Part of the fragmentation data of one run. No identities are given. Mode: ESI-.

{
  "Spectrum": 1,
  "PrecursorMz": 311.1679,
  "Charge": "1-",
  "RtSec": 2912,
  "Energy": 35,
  "ms2": [[182.990, 100.0], [184.123, 4.7], [197.130, 5.7]]
}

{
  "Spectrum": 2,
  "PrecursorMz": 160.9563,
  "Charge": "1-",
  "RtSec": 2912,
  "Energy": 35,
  "ms2": [[125.068, 100.0]]
}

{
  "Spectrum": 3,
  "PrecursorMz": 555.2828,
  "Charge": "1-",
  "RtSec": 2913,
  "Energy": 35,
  "ms2": [[164.951, 8.1], [207.008, 10.6], [225.094, 100.0], [243.074, 16.2], [255.164, 22.8], [299.148, 48.6]]
}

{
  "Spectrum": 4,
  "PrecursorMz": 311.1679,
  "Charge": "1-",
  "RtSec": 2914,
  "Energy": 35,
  "ms2": [[183.011, 100.0], [184.016, 5.2], [197.059, 4.7]]
}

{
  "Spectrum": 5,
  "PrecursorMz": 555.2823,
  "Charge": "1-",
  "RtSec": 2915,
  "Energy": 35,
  "ms2": [[165.005, 8.0], [182.990, 5.2], [206.992, 7.9], [225.018, 100.0], [243.022, 16.4], [299.059, 41.8]]
}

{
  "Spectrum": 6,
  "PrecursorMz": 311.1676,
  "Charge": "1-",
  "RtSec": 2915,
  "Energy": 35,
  "ms2": [[183.024, 100.0], [183.989, 4.5], [197.042, 4.3]]
}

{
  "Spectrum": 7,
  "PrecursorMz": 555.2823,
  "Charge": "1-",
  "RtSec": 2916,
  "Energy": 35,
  "ms2": [[165.019, 7.1], [207.026, 9.3], [225.004, 100.0], [243.128, 9.7], [255.323, 20.3], [299.100, 48.5], [317.132, 4.3]]
}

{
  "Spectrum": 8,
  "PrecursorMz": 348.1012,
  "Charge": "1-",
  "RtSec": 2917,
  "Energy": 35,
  "ms2": [[207.172, 100.0], [304.032, 78.3]]
}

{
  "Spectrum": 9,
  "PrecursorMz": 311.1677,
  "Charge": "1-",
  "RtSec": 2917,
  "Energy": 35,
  "ms2": [[170.164, 4.3], [183.031, 100.0], [184.087, 4.4], [197.069, 4.2]]
}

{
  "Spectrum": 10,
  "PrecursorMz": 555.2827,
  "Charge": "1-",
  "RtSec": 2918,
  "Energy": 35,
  "ms2": [[165.079, 8.4], [207.045, 8.9], [225.004, 100.0], [243.128, 12.6], [255.230, 20.2], [299.048, 44.4], [317.066, 4.7]]
}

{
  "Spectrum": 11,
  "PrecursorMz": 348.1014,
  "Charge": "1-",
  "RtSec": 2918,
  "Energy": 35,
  "ms2": [[207.073, 100.0], [304.031, 80.1]]
}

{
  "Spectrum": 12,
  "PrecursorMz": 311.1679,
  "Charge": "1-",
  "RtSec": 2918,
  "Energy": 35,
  "ms2": [[183.031, 100.0], [184.034, 5.3], [197.019, 4.6]]
}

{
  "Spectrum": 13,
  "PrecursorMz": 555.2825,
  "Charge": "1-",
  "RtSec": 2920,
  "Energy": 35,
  "ms2": [[165.087, 6.2], [207.076, 11.4], [225.019, 100.0], [243.016, 10.6], [255.231, 21.7], [299.141, 46.8]]
}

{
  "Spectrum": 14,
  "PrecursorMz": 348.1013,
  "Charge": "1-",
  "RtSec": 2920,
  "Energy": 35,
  "ms2": [[207.027, 100.0], [304.153, 83.3]]
}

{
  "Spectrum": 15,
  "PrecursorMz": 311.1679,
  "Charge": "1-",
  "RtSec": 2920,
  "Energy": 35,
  "ms2": [[183.018, 100.0], [184.088, 4.4], [197.100, 4.6]]
}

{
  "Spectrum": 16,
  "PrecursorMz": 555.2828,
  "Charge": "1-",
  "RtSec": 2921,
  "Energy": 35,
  "ms2": [[164.980, 5.5], [207.079, 9.0], [225.116, 100.0], [243.126, 12.3], [255.298, 19.3], [299.123, 40.2], [317.045, 5.1]]
}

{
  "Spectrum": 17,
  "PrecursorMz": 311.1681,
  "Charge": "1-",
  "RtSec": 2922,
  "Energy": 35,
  "ms2": [[170.156, 4.1], [183.035, 100.0], [184.055, 4.5], [197.103, 4.3]]
}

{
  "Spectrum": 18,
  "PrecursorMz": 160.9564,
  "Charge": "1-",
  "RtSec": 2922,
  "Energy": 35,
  "ms2": [[125.011, 100.0]]
}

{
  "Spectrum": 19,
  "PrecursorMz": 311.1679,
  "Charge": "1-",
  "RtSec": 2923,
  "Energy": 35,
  "ms2": [[183.051, 100.0], [184.045, 4.3], [197.052, 4.4]]
}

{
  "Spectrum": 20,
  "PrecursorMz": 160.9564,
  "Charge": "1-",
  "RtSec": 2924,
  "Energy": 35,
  "ms2": [[125.029, 100.0]]
}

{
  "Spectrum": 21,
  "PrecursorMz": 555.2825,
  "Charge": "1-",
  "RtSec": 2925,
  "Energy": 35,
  "ms2": [[165.104, 8.6], [182.864, 4.5], [206.930, 12.3], [224.999, 100.0], [243.112, 13.8], [255.278, 20.0], [299.082, 46.0], [317.152, 5.4]]
}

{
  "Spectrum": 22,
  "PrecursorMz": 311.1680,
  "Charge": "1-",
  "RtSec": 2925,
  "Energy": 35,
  "ms2": [[183.034, 100.0], [184.121, 5.5], [197.054, 4.4]]
}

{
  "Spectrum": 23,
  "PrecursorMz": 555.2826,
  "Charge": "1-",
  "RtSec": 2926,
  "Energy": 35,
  "ms2": [[165.046, 7.1], [206.953, 10.4], [225.082, 100.0], [243.079, 10.4], [255.299, 19.0], [299.086, 44.7], [317.042, 4.3]]
}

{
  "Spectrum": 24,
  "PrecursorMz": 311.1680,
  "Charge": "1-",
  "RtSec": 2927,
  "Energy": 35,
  "ms2": [[183.012, 100.0], [184.083, 6.2], [311.172, 54.1]]
}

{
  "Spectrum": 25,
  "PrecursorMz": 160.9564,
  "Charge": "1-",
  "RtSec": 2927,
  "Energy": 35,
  "ms2": [[125.030, 100.0]]
}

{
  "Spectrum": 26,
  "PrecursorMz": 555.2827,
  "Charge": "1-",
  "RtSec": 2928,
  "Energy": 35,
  "ms2": [[165.033, 7.4], [183.121, 4.8], [207.059, 11.5], [225.088, 100.0], [243.043, 10.9], [255.300, 18.9], [299.143, 41.9], [317.171, 7.9]]
}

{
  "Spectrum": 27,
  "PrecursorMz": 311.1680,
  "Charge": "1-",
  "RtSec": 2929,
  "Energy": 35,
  "ms2": [[183.019, 100.0], [184.106, 6.6], [197.130, 4.2]]
}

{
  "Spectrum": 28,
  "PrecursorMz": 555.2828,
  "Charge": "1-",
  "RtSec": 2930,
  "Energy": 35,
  "ms2": [[164.979, 7.3], [183.069, 4.2], [207.082, 8.8], [224.990, 100.0], [243.003, 10.1], [255.229, 20.4], [299.090, 42.1], [317.191, 4.7]]
}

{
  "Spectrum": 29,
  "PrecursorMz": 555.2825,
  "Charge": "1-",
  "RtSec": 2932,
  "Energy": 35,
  "ms2": [[164.954, 7.9], [207.013, 11.4], [225.078, 100.0], [243.094, 12.8], [299.061, 45.3], [317.043, 5.3]]
}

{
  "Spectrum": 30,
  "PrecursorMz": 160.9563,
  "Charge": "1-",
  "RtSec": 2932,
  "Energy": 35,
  "ms2": [[125.027, 100.0]]
}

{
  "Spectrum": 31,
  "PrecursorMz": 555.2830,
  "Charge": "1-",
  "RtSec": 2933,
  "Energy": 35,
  "ms2": [[164.932, 7.9], [207.087, 11.0], [224.990, 100.0], [243.037, 12.2], [255.271, 17.5], [299.014, 42.5]]
}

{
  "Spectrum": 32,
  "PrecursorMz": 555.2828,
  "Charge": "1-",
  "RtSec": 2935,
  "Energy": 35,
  "ms2": [[165.068, 7.7], [183.066, 5.6], [207.085, 9.3], [225.016, 100.0], [242.999, 14.0], [255.262, 20.7], [299.130, 39.7], [317.103, 4.8]]
}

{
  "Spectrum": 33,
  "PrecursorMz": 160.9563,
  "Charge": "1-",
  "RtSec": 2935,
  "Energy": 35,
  "ms2": [[124.970, 100.0]]
}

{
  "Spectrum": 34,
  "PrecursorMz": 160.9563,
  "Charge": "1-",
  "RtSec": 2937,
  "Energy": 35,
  "ms2": [[125.055, 100.0]]
}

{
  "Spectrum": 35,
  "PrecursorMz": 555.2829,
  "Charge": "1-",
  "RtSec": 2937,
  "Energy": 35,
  "ms2": [[165.039, 7.4], [207.119, 9.3], [225.001, 100.0], [243.094, 10.2], [255.218, 17.3], [299.116, 46.0], [317.167, 4.0]]
}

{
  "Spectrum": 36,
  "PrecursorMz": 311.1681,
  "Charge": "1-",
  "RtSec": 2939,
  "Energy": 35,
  "ms2": [[183.026, 100.0], [212.052, 5.3]]
}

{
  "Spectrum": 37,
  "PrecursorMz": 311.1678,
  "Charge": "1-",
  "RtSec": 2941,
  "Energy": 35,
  "ms2": [[183.011, 100.0], [184.079, 4.4], [212.119, 5.2]]
}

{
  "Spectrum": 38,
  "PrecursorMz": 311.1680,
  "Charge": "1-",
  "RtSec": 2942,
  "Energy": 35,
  "ms2": [[183.055, 100.0], [184.042, 4.7], [212.095, 5.9]]
}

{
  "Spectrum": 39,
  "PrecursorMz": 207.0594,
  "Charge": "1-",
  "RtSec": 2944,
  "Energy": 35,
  "ms2": [[73.968, 42.0], [173.121, 100.0], [189.083, 8.9]]
}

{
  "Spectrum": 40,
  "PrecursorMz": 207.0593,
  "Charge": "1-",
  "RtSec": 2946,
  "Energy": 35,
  "ms2": [[73.995, 39.0], [173.043, 100.0], [189.078, 7.9]]
}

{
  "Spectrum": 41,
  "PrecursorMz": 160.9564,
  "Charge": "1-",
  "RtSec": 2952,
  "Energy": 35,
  "ms2": [[125.034, 100.0]]
}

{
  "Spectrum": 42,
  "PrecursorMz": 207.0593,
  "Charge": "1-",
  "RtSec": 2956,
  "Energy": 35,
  "ms2": [[73.971, 39.1], [173.047, 100.0], [189.047, 9.8]]
}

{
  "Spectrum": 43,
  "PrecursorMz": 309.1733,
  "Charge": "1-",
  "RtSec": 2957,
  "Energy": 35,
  "ms2": [[97.056, 100.0], [122.967, 6.8]]
}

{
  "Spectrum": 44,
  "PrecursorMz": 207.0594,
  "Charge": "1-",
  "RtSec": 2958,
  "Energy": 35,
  "ms2": [[74.002, 39.6], [173.090, 100.0], [189.065, 9.4]]
}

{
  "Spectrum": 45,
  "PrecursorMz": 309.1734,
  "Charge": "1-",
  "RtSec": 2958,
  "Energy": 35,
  "ms2": [[96.919, 100.0], [122.952, 6.2]]
}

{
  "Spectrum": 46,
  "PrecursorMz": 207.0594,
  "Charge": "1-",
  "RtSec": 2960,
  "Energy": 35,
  "ms2": [[73.966, 34.5], [173.112, 100.0], [189.144, 8.7]]
}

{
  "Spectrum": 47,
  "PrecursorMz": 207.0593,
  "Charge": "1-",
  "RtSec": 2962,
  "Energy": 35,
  "ms2": [[73.988, 38.6], [173.077, 100.0], [189.131, 10.1]]
}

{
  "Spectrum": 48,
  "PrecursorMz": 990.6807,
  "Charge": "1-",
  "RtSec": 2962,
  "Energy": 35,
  "ms2": [[415.099, 29.2], [660.604, 39.0], [741.547, 38.8], [807.265, 22.8], [888.425, 29.2], [890.529, 35.7], [954.887, 94.0], [970.434, 100.0], [971.900, 78.2], [972.545, 81.2]]
}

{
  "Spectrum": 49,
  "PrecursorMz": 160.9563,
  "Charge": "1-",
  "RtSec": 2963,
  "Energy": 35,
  "ms2": [[124.988, 100.0]]
}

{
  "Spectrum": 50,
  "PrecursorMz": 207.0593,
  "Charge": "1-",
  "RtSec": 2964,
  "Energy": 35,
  "ms2": [[73.998, 40.2], [173.122, 100.0], [189.085, 10.7]]
}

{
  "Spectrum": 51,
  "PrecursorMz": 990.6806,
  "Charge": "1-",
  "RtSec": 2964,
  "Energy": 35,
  "ms2": [[533.518, 33.4], [574.255, 34.4], [584.499, 44.5], [605.577, 30.6], [642.544, 33.4], [820.184, 40.8], [917.319, 59.4], [970.699, 100.0], [972.036, 40.8]]
}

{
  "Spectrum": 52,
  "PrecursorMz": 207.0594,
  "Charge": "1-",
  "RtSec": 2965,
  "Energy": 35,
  "ms2": [[74.009, 34.9], [173.148, 100.0], [189.168, 8.2]]
}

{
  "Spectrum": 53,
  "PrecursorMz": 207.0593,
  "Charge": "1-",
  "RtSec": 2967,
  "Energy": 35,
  "ms2": [[74.025, 41.8], [173.078, 100.0], [189.016, 8.9]]
}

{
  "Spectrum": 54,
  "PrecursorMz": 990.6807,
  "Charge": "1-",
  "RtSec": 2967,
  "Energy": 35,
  "ms2": [[447.958, 71.9], [680.203, 79.2], [800.207, 71.9], [916.422, 100.0], [933.256, 91.6], [946.164, 44.0], [971.801, 79.2]]
}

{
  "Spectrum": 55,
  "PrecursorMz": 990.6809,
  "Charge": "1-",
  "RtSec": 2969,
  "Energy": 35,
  "ms2": [[553.039, 39.5], [582.295, 23.6], [659.006, 36.2], [746.325, 21.9], [890.956, 24.8], [904.323, 30.9], [943.403, 58.3], [954.580, 48.3], [970.303, 26.9], [971.771, 100.0]]
}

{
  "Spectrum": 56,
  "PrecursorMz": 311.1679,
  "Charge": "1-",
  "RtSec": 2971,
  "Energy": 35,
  "ms2": [[170.080, 4.4], [183.040, 100.0], [184.084, 4.2], [198.094, 13.2]]
}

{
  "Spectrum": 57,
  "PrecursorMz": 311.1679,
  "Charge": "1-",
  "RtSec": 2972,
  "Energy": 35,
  "ms2": [[183.007, 100.0], [198.115, 12.1]]
}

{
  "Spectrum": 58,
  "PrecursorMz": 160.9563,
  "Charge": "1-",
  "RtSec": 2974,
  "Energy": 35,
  "ms2": [[125.009, 100.0]]
}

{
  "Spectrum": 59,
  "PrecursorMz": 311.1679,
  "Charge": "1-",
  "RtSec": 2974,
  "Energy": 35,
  "ms2": [[170.151, 4.1], [183.037, 100.0], [198.098, 13.7], [247.221, 5.1]]
}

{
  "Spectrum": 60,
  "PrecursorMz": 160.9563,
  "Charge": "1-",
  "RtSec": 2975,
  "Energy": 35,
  "ms2": [[124.956, 100.0]]
}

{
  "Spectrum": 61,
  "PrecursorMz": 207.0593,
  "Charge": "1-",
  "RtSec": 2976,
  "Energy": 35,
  "ms2": [[73.989, 37.6], [173.035, 100.0], [189.163, 7.4]]
}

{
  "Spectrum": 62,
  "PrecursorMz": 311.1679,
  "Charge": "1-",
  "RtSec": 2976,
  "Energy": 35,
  "ms2": [[182.999, 100.0], [198.051, 11.3], [247.238, 4.4]]
}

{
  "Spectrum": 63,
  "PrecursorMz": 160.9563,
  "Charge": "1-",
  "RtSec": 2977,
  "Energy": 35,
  "ms2": [[125.053, 100.0]]
}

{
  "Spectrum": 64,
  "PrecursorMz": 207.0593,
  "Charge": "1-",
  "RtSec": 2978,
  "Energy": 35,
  "ms2": [[74.006, 42.7], [173.048, 100.0], [189.142, 9.4]]
}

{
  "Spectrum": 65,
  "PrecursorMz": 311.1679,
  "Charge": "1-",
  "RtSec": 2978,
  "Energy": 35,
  "ms2": [[170.127, 4.4], [183.040, 100.0], [198.047, 11.2], [247.230, 4.5]]
}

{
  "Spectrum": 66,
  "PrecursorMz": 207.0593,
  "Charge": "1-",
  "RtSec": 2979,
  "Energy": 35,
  "ms2": [[74.063, 38.0], [173.158, 100.0], [189.014, 10.2]]
}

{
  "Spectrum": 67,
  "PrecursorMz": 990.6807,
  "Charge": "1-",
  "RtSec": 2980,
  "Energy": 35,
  "ms2": [[322.182, 37.8], [470.392, 40.8], [734.325, 76.8], [738.508, 36.2], [759.917, 42.9], [859.931, 40.7], [915.981, 45.2], [946.642, 32.4], [955.735, 61.0], [971.913, 100.0]]
}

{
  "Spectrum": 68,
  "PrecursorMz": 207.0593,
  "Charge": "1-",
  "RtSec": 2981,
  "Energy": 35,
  "ms2": [[73.960, 35.3], [173.041, 100.0], [189.115, 8.8]]
}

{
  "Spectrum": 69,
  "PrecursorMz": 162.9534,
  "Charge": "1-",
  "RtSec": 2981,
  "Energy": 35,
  "ms2": [[125.041, 80.4], [126.978, 100.0]]
}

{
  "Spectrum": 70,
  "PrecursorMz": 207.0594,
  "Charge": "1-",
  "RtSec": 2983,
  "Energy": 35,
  "ms2": [[73.975, 41.7], [173.088, 100.0], [189.081, 10.1]]
}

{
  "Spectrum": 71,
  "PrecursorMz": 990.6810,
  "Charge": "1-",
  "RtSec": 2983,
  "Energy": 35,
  "ms2": [[631.016, 16.7], [660.323, 29.8], [661.229, 29.8], [801.414, 26.1], [806.215, 27.4], [807.272, 39.1], [933.416, 36.7], [954.497, 35.4], [970.676, 53.9], [971.641, 100.0]]
}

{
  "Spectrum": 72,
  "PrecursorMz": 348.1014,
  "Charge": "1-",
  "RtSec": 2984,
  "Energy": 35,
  "ms2": [[207.109, 100.0], [304.051, 75.2]]
}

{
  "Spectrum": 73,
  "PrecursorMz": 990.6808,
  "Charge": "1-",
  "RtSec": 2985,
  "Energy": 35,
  "ms2": [[629.899, 41.8], [660.618, 29.0], [676.885, 27.2], [738.073, 43.0], [750.076, 46.7], [760.000, 25.9], [793.218, 31.3], [859.672, 41.8], [932.837, 100.0], [971.745, 31.1]]
}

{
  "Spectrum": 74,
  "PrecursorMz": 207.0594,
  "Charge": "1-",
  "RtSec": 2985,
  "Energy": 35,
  "ms2": [[73.958, 36.0], [173.055, 100.0], [189.109, 7.7]]
}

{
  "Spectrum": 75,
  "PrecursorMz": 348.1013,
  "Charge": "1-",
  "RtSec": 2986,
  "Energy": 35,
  "ms2": [[207.076, 100.0], [304.047, 80.2]]
}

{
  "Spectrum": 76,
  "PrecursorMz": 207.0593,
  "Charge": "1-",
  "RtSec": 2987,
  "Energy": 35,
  "ms2": [[73.986, 41.8], [173.042, 100.0], [189.038, 8.5]]
}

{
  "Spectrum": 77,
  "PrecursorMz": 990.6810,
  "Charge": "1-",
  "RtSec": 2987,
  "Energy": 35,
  "ms2": [[596.954, 12.1], [710.368, 31.4], [806.655, 18.2], [914.766, 32.0], [932.975, 13.7], [951.896, 16.7], [970.511, 49.5], [971.929, 100.0], [972.947, 39.4]]
}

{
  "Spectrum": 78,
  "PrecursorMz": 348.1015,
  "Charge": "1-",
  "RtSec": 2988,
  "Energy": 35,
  "ms2": [[207.093, 100.0], [304.070, 85.0]]
}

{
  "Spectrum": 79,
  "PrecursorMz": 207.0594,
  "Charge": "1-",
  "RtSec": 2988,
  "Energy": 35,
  "ms2": [[74.073, 33.5], [173.064, 100.0], [189.080, 9.3]]
}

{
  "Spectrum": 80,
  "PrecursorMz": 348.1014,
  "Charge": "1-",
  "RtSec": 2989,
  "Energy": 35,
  "ms2": [[207.091, 100.0], [304.034, 77.8]]
}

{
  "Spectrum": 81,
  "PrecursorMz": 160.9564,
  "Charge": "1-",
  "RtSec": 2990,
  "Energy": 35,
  "ms2": [[124.960, 100.0]]
}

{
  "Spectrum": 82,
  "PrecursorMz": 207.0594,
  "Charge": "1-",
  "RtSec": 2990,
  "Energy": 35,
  "ms2": [[74.038, 39.2], [173.030, 100.0], [189.089, 8.9]]
}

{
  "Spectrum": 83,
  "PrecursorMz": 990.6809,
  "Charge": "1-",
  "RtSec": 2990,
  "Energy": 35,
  "ms2": [[430.284, 70.9], [759.799, 46.7], [766.028, 64.9], [806.335, 46.9], [816.289, 61.2], [860.102, 43.1], [904.710, 35.8], [930.544, 35.7], [970.453, 100.0], [971.898, 91.9]]
}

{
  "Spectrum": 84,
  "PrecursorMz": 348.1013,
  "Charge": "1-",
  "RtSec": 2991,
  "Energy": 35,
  "ms2": [[207.043, 100.0], [304.067, 79.9]]
}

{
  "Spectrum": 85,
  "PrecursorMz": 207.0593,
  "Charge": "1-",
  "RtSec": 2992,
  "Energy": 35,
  "ms2": [[73.984, 36.4], [173.062, 100.0], [189.050, 9.2]]
}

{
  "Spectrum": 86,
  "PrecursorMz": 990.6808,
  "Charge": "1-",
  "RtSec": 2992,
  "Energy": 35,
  "ms2": [[629.870, 27.2], [659.358, 76.5], [759.949, 48.3], [780.422, 61.5], [910.727, 75.0], [936.383, 37.8], [940.378, 41.3], [970.334, 69.9], [971.862, 100.0], [972.980, 89.1]]
}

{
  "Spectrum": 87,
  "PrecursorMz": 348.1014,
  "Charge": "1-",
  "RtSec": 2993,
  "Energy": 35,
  "ms2": [[207.106, 100.0], [304.045, 76.0]]
}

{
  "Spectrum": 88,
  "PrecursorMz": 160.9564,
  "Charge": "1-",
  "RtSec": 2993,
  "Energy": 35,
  "ms2": [[125.042, 100.0]]
}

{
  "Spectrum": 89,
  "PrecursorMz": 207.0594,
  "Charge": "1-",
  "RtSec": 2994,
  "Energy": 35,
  "ms2": [[74.064, 39.9], [173.079, 100.0], [189.137, 8.7]]
}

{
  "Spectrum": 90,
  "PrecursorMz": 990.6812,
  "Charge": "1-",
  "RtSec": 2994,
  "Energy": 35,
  "ms2": [[629.959, 26.4], [705.681, 30.6], [737.083, 13.3], [890.463, 14.5], [970.605, 100.0], [972.023, 37.3], [972.717, 15.7], [974.745, 12.1]]
}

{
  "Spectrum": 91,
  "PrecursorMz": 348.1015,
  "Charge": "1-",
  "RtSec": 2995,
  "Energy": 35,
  "ms2": [[207.087, 100.0], [304.031, 84.3]]
}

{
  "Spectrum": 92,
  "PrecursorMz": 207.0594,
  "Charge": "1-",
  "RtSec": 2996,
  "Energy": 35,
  "ms2": [[74.005, 36.5], [173.158, 100.0], [189.105, 9.3]]
}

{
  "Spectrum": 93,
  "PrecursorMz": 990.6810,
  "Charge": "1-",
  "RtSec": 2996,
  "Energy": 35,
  "ms2": [[660.255, 76.4], [932.963, 71.6], [954.224, 100.0], [971.445, 61.5]]
}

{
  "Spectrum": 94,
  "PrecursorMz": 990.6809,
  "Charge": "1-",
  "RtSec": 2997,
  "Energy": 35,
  "ms2": [[528.182, 19.8], [602.409, 19.8], [639.937, 17.7], [705.449, 19.9], [730.203, 17.7], [737.756, 59.9], [822.452, 43.5], [945.456, 54.6], [951.985, 21.8], [971.664, 100.0]]
}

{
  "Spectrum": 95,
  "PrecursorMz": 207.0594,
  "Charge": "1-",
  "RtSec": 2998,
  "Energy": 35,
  "ms2": [[74.014, 36.0], [173.130, 100.0], [189.000, 10.4]]
}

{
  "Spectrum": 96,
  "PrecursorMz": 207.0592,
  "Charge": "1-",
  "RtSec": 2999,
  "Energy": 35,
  "ms2": [[73.994, 41.5], [173.038, 100.0], [189.057, 8.9]]
}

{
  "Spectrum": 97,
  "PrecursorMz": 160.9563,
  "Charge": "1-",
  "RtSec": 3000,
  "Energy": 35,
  "ms2": [[124.999, 100.0]]
}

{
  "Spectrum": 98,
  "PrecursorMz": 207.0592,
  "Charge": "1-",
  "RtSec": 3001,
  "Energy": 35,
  "ms2": [[74.082, 37.6], [173.073, 100.0], [189.055, 8.3]]
}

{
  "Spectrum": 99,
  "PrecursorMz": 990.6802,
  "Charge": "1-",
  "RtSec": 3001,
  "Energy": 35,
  "ms2": [[394.278, 58.4], [658.930, 41.7], [660.180, 71.5], [757.648, 62.1], [780.225, 54.1], [846.279, 97.1], [900.637, 49.9], [951.042, 79.8], [952.090, 100.0], [970.924, 97.3]]
}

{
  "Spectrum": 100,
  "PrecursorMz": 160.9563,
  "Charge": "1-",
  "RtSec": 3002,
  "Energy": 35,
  "ms2": [[124.979, 100.0]]
}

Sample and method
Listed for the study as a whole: Jatropha curcas, blank sample
Acquired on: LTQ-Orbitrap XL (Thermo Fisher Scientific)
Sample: isolate: KDRI2022_SE15_JC0001; dev stage: stage 1 (female flower-buds); tissue: fruit; organism: Jatropha curcas
Project: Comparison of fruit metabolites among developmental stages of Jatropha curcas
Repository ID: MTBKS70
